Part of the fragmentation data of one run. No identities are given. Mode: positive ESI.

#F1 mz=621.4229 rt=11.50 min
# S > 50 %
74.0971
# M 10–50 %
183.1623 185.1592 147.1857
# W ≤ 10 %
621.4249 493.9370 200.9558 303.3407 591.4019 417.7234 312.6879 509.3412

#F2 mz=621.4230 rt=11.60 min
# S > 50 %
74.0970 183.1625
# M 10–50 %
185.1591 303.3131
# W ≤ 10 %
147.1853 621.4196 446.8365

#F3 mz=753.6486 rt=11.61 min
# S > 50 %
753.6472
# M 10–50 %
472.3762
# W ≤ 10 %
74.0971 303.3473 375.0347 413.7912 125.9625 199.9749

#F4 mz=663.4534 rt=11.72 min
# S > 50 %
495.2662 439.2037
# M 10–50 %
327.0781 383.1408 551.3279 57.0706 663.4623
# W ≤ 10 %
607.3870 55.0285 74.0973 55.0313 147.1168 78.9949 251.0452 426.4256 154.9135 50.0477

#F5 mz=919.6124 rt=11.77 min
# S > 50 %
919.6121
# M 10–50 %
535.3205 169.0473 279.1570 425.2144 553.3361 297.1688
# W ≤ 10 %
791.4855 69.0707 389.2672 482.8994 775.0134 662.4918 105.1402 530.4728

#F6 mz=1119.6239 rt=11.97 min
# S > 50 %
1119.6226
# M 10–50 %
169.0474 445.1803 715.3687
# W ≤ 10 %
459.1997 183.0626 849.4431 439.2307 279.1568 111.1176 555.2949 573.3028 149.0239 683.4110 223.9988 369.9541 807.9908 84.0139

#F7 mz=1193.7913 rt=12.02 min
# S > 50 %
1193.7905
# M 10–50 %
425.2145 169.0473 1065.6698 279.1567 553.3364 535.3243 809.5043 681.3833
# W ≤ 10 %
937.5463 297.1665 663.4469 791.4885 919.6086 111.1174 407.2786 425.2802 389.2686

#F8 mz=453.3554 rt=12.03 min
# S > 50 %
453.3554
# M 10–50 %
385.1769 217.8059
# W ≤ 10 %
303.3369 82.9461

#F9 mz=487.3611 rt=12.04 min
# S > 50 %
487.3612
# M 10–50 %
216.8576 74.0970
# W ≤ 10 %
64.9780 303.3439 303.3113 164.2060 53.9994 233.8469 258.8668

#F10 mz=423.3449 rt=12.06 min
# S > 50 %
423.3445
# M 10–50 %
90.9773 82.9453 158.9638
# W ≤ 10 %
129.9876 218.9199 134.8277 316.2498 99.1213 186.9115

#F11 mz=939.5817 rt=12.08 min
# S > 50 %
939.5809
# M 10–50 %
169.0473 279.1567 535.3220 573.3007 425.2128 69.0705
# W ≤ 10 %
811.4504 74.0970 553.3334 239.2717 361.3736 555.2914 752.6703 111.1173 358.3197 169.8582 788.1480

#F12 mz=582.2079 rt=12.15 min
# S > 50 %
237.0794
# M 10–50 %
74.0970
# W ≤ 10 %
223.0627 303.3358 311.0953 278.9136 126.9504 133.9973

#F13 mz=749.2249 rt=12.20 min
# S > 50 %
749.2259 614.1334
# M 10–50 %
303.3225 599.1096
# W ≤ 10 %
646.1224 579.5601 506.9743 91.0076 486.8933 391.8242 180.0894

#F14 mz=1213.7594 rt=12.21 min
# S > 50 %
1213.7584
# M 10–50 %
169.0474 279.1566 1085.6418 425.2147 445.1830
# W ≤ 10 %
553.3346 829.4730 701.3516 535.3264 297.1681 663.4457 573.3051 134.8571 303.3240 957.5283 407.2781 111.1173

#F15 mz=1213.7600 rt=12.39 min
# S > 50 %
1213.7594
# M 10–50 %
425.2152 169.0473 1085.6442 573.3035 279.1562 829.4720
# W ≤ 10 %
535.3239 681.3874 553.3342 809.5051 683.4144 303.3256 111.1170 297.1681 134.8578 445.1865 663.4466

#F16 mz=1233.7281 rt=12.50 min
# S > 50 %
1233.7279
# M 10–50 %
1105.6063 445.1827 169.0475
# W ≤ 10 %
721.3209 279.1567 573.3058 977.4943 849.4448 297.1662 555.2973 111.1172 425.2170 137.0765 535.3231 701.3531 663.4529 149.0236

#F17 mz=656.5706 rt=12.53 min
# S > 50 %
656.5707
# M 10–50 %
375.2985 457.3760
# W ≤ 10 %
219.0847 72.9505 74.0970 219.1109 80.9481 90.9771 303.3499 197.0988 115.0792

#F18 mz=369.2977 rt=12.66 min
# S > 50 %
369.2993
# M 10–50 %
217.2687 303.3343
# W ≤ 10 %
99.8912

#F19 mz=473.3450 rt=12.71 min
# S > 50 %
473.3460
# M 10–50 %
216.9105 303.3296
# W ≤ 10 %
64.9781 74.0970 125.1063 244.2314

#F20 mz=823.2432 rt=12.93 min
# S > 50 %
823.2435 688.1524
# W ≤ 10 %
90.9770 303.3315 533.5386 99.0144 713.1537 288.9077

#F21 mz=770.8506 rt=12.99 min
# S > 50 %
226.9516 158.9643 90.9772
# M 10–50 %
216.8969 129.9878 216.9225 362.9283 80.9484 265.9628
# W ≤ 10 %
303.3414 515.7950 303.3062 268.8294 74.0971 62.9826 542.2618 356.4118

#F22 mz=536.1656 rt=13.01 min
# S > 50 %
299.0617
# M 10–50 %
167.0556 73.0475 149.0450 344.9764 91.0579 415.0367 281.0510 283.0304
# W ≤ 10 %
239.0952 359.0286 225.0430 223.0639 114.0738 326.9652 221.0846

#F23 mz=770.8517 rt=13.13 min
# S > 50 %
226.9516 158.9643 90.9772
# M 10–50 %
129.9877 217.8331
# W ≤ 10 %
80.9485 362.9237 303.3198 265.9615 335.2773 294.9371

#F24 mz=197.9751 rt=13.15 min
# S > 50 %
62.9824 129.9878
# M 10–50 %
142.1594 85.9985
# W ≤ 10 %
90.9771 69.0708 121.9439

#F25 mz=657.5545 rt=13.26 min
# S > 50 %
657.5552
# M 10–50 %
376.2831 458.3591
# W ≤ 10 %
549.0157

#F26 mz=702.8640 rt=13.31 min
# S > 50 %
226.9516 158.9644 90.9772
# M 10–50 %
217.0845 129.9876
# W ≤ 10 %
303.3414 80.9484 303.3082 54.9710 265.9622

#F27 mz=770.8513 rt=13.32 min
# S > 50 %
226.9515 90.9773 158.9641
# M 10–50 %
129.9874 362.9254 219.8789
# W ≤ 10 %
219.8580 87.0502 100.8767 109.1261 744.1575 75.9927 115.0489

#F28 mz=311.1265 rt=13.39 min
# S > 50 %
142.9387
# M 10–50 %
311.1264
# W ≤ 10 %
303.3198 277.1915 270.8677 117.0726 62.9243

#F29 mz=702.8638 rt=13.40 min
# S > 50 %
226.9516 90.9772 158.9641
# M 10–50 %
217.7679 129.9880
# W ≤ 10 %
294.9417 80.9481 303.3133 415.9702 607.9186 89.0603 64.9778 324.9864

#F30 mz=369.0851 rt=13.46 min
# S > 50 %
311.1266 80.9484 142.9387
# W ≤ 10 %
311.0855 303.3423 352.1545 188.9843 94.0675

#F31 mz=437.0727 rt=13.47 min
# S > 50 %
311.1263 142.9387 80.9484
# M 10–50 %
218.1373 90.9770
# W ≤ 10 %
96.9222 303.3279 311.1650 64.9782 352.1524 136.0029 197.0175 74.0967 136.0160 58.0865 56.9205

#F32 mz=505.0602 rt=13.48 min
# S > 50 %
311.1266
# M 10–50 %
80.9485 142.9388
# W ≤ 10 %
303.3201 90.9773 438.8933 479.8686 64.9958 91.9576 173.8137

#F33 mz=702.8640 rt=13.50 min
# S > 50 %
226.9519 90.9771 158.9641
# M 10–50 %
129.9881
# W ≤ 10 %
74.0972 362.9262 265.9638 116.0967 80.9485 303.3108 699.5863 424.7838 205.9879 128.0324

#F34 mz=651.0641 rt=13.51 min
# S > 50 %
311.1261
# M 10–50 %
379.1139 90.9769 142.9386 158.9640
# W ≤ 10 %
370.9810 352.1521 171.1614 529.3735 297.2550 214.2216 78.0889

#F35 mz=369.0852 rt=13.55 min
# S > 50 %
311.1269 80.9485 142.9388
# M 10–50 %
303.3223
# W ≤ 10 %
352.1543 96.9226 354.0716 58.9499 58.9890

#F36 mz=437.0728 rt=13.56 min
# S > 50 %
311.1263 142.9389
# M 10–50 %
80.9485 219.1318
# W ≤ 10 %
219.1101 96.9220 71.1056

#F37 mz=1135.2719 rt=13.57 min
# S > 50 %
1135.2722
# W ≤ 10 %
1075.0509 142.0428 266.9187 340.0034 96.8703 176.8977 366.1934 1059.5983

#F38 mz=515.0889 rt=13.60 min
# S > 50 %
311.1260
# M 10–50 %
142.9383 303.3263 90.9770
# W ≤ 10 %
379.1109 89.9038 327.7341

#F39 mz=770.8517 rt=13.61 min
# S > 50 %
226.9518 90.9772 158.9645
# M 10–50 %
129.9878 362.9252 156.1747
# W ≤ 10 %
294.9385 569.5788 733.6055 281.1842

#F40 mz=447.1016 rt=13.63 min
# S > 50 %
311.1263
# M 10–50 %
142.9386 90.9772
# W ≤ 10 %
303.3230 106.9507 311.0858 184.8890 352.1541 277.2443 359.9427

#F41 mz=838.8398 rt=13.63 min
# S > 50 %
226.9519 90.9772
# M 10–50 %
158.9643 129.9874 265.9614 362.9247
# W ≤ 10 %
430.9112 357.6595 830.9805

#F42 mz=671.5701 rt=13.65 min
# S > 50 %
671.5697
# M 10–50 %
390.2979 472.3763
# W ≤ 10 %
303.3170 591.4092 167.8862 157.8041 220.7824 316.0435 74.0971 222.0900 359.0631

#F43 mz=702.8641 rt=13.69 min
# S > 50 %
226.9516 90.9772 158.9642
# M 10–50 %
129.9879
# W ≤ 10 %
226.9262 80.9486 216.9228 236.9880 362.9263 304.9766 402.0408 445.2823 255.0866 81.9981

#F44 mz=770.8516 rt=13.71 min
# S > 50 %
226.9514 90.9773 158.9641
# M 10–50 %
129.9880
# W ≤ 10 %
303.3491 156.1757 303.3090 362.9258 265.9613 80.9488 284.0673 394.3826

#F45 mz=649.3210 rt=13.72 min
# S > 50 %
649.3184
# M 10–50 %
529.3716
# W ≤ 10 %
356.6774 186.1490 557.0040

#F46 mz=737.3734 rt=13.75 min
# S > 50 %
737.3735
# M 10–50 %
617.4232 74.0970
# W ≤ 10 %
75.1007 81.9286 192.9901 220.8391 226.9550 496.2666 107.1419

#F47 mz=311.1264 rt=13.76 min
# S > 50 %
142.9387
# M 10–50 %
311.1256 218.2209 218.1947 184.8892
# W ≤ 10 %
303.3353 274.8251

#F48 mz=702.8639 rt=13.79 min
# S > 50 %
226.9518 90.9772 158.9643
# M 10–50 %
129.9875
# W ≤ 10 %
265.9611 294.9380 226.9267 80.9482 285.7380 205.9531 129.9991

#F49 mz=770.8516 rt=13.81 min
# S > 50 %
226.9517 90.9771 158.9642
# M 10–50 %
129.9874
# W ≤ 10 %
362.9260 265.9616 80.9480 62.9821 349.8492

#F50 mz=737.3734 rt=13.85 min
# S > 50 %
737.3735
# M 10–50 %
617.4222 74.0971 142.1590
# W ≤ 10 %
303.3078 303.3414 456.3629 188.9032 81.9285 78.9811 562.2899 62.0823

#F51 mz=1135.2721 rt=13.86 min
# S > 50 %
1135.2712
# M 10–50 %
218.2027 218.2282
# W ≤ 10 %
226.9505 303.3220 126.1372 525.9280 788.5463 480.4081 315.6825 90.9771 108.1293

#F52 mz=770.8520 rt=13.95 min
# S > 50 %
226.9517 90.9772 158.9643
# M 10–50 %
362.9263
# W ≤ 10 %
294.9391

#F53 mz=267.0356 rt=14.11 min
# S > 50 %
73.0474 91.0579
# M 10–50 %
229.0021 267.0358 252.9835 265.0206 227.0214
# W ≤ 10 %
251.0031 247.0123 225.0436 211.0281 114.0737 75.0268 65.0442

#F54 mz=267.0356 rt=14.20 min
# S > 50 %
73.0474 91.0579
# M 10–50 %
229.0015 252.9835 267.0349 265.0201
# W ≤ 10 %
227.0227 251.0041 225.0431 211.0271 247.0118 248.9890 114.0735 75.0265 209.0118 58.0241

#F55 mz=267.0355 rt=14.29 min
# S > 50 %
73.0474 91.0579
# M 10–50 %
229.0016 252.9836 265.0201 267.0350
# W ≤ 10 %
227.0227 211.0268 251.0041 225.0432 247.0128 223.0274 75.0268 114.0737 248.9899 61.0111

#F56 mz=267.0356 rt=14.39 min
# S > 50 %
73.0475 91.0579
# M 10–50 %
229.0018 252.9836 265.0201 267.0355 227.0219
# W ≤ 10 %
251.0056 225.0419 247.0132 211.0279 114.0744 248.9874 75.0272 192.9835 61.0116 250.9701 209.0122

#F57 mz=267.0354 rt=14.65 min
# S > 50 %
73.0475 91.0579
# M 10–50 %
229.0018 252.9832 265.0204 267.0352 227.0214
# W ≤ 10 %
251.0046 225.0434 114.0736 247.0127 211.0276 248.9897 209.0121 224.1062 77.0423 253.9520 251.9797

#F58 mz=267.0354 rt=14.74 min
# S > 50 %
73.0475 91.0579
# M 10–50 %
229.0016 252.9835 265.0195 267.0353 227.0227
# W ≤ 10 %
225.0421 247.0121 251.0051 114.0736 248.9896 211.0270 210.9907 75.0266 61.0110 228.9763 240.9473

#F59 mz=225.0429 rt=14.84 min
# S > 50 %
225.0428
# W ≤ 10 %
91.0578 201.0887 93.0372

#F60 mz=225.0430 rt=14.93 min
# S > 50 %
225.0428
# W ≤ 10 %
150.1021 79.9301 110.1068 207.0321

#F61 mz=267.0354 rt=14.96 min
# S > 50 %
73.0474 91.0579
# M 10–50 %
229.0016 252.9834 265.0198 267.0351
# W ≤ 10 %
227.0222 251.0031 247.0118 225.0430 211.0273 248.9891 114.0737 75.0266 240.9474 219.7452 61.0109 192.9832

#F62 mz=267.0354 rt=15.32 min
# S > 50 %
73.0474 91.0579
# M 10–50 %
229.0016 252.9834 267.0351 265.0198 227.0224
# W ≤ 10 %
251.0047 247.0123 225.0425 211.0267 114.0736 248.9895 61.0112 240.9470 75.0268 59.0320 223.0268

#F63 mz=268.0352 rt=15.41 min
# S > 50 %
73.0475 91.0579
# M 10–50 %
230.0015 253.9838 266.0199 268.0362 74.0472 92.0577 71.0057 229.0015 74.0511 228.0223
# W ≤ 10 %
252.0042 227.0225 249.9916 92.0629 248.0128 251.9687

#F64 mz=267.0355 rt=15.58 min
# S > 50 %
73.0474 91.0579
# M 10–50 %
229.0015 252.9836 265.0197 267.0353 227.0222
# W ≤ 10 %
251.0052 225.0421 211.0269 247.0129 248.9888 114.0735 250.9711 75.0268 210.9913 240.9464 223.0283

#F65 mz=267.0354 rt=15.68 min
# S > 50 %
73.0474 91.0579
# M 10–50 %
229.0015 252.9834 265.0199 267.0353 227.0226
# W ≤ 10 %
251.0050 211.0272 225.0428 247.0127 248.9890 114.0737 75.0267 240.9467 61.0111 250.9696 59.0319

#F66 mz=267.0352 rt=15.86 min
# S > 50 %
73.0474 91.0579
# M 10–50 %
229.0015 252.9835 265.0198 267.0351 227.0225
# W ≤ 10 %
251.0036 211.0268 247.0122 225.0426 114.0737 248.9884 240.9467 250.9688 210.9908 75.0267 61.0111

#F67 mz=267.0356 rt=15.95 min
# S > 50 %
73.0474 91.0579
# M 10–50 %
229.0016 252.9834 265.0198 267.0354 227.0221
# W ≤ 10 %
251.0047 211.0272 225.0422 247.0125 248.9877 114.0734 240.9467 75.0269 192.9834

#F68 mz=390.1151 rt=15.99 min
# S > 50 %
283.0307 285.0460
# M 10–50 %
301.0406
# W ≤ 10 %
285.0115 303.3188 269.0150 299.0583 69.0620 86.9708

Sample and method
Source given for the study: environmental samples
Mass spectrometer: Q Exactive HF
Preparation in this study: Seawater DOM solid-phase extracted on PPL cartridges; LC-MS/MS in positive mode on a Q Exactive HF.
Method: LC-MS/MS positive mode, Q Exactive HF
Setting: ocean cast 43
Material: seawater dissolved organic matter
Extract: PPL solid-phase extraction
Project: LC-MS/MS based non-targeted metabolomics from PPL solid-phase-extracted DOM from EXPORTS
